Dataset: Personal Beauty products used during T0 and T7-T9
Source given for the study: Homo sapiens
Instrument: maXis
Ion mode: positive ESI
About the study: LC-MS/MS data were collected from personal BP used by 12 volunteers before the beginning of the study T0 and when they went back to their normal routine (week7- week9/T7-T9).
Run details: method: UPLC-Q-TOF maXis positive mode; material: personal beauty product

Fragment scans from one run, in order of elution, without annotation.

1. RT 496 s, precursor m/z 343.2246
strong (>30%): 343.2253
medium (5-30%): 133.9307 171.1082 175.0364 200.1965 229.0900 240.2255 261.0276 284.2863 285.9109 302.0248 304.2920 319.1377 321.0192 321.8496 341.2646
weak (<5%): 288.8125

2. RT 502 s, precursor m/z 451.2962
strong (>30%): 451.2968
medium (5-30%): 123.1172 128.1124 172.1630 175.1337 230.9563 275.8428 297.0359 298.9165 307.0934 311.2942 369.0848 373.2250 375.9953 380.1352 383.9977 388.1224 426.1140 427.1406 428.1149 441.3119 449.2908

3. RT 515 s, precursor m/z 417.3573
strong (>30%): 311.2942
medium (5-30%): 312.2964
weak (<5%): 152.1039 161.0156 177.1704 219.1882 237.2093 245.2212 248.2878 262.2621 267.9719 271.8356 279.2870 283.2745 302.7192 305.1036 331.0079 340.4015 370.7169 378.2765 398.8121 400.3485

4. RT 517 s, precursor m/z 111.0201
strong (>30%): 92.9488 100.0085 101.0070 106.0146
medium (5-30%): 91.0230

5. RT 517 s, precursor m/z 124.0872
strong (>30%): 124.0872
medium (5-30%): 103.8479

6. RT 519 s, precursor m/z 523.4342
strong (>30%): 523.4327
medium (5-30%): 119.0809 190.9006 221.9191 296.2993 298.7029 312.3092 317.2541 344.7911 353.2514 377.0864 381.3238 474.8203 476.9714 503.5467
weak (<5%): 195.0651 240.9871 284.8090 321.1397 356.0030 437.6728 447.4589

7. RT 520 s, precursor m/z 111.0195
strong (>30%): 91.4998 99.5131 100.5073 101.2910 108.5174
medium (5-30%): 88.5254 95.7020

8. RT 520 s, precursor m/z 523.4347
strong (>30%): 523.4339
medium (5-30%): 107.9661 178.8840 193.1017 199.1709 229.1981 284.1721 301.8691 303.9520 311.2985 312.7558 341.2348 381.3322 410.7591 439.2718 457.7109 458.7577 465.4028 470.4298 501.3147 520.3423 520.4511

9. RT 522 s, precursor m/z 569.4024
strong (>30%): 569.4019
weak (<5%): 82.9430 109.1009 118.0915 125.1324 158.9585 171.1364 172.1391 190.0225 210.0668 230.2463 230.8923 235.0950 293.2886 312.3090 342.8225 383.1091 392.7567 511.3428 527.9786 539.5156 553.3984

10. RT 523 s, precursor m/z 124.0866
strong (>30%): 124.0851
medium (5-30%): 123.0894 123.9389 123.9677

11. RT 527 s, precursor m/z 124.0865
strong (>30%): 123.0937 124.0862
medium (5-30%): 123.0641 123.1126 124.0385

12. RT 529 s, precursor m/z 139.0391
strong (>30%): 80.9481 121.0303 139.0394
weak (<5%): 76.9119
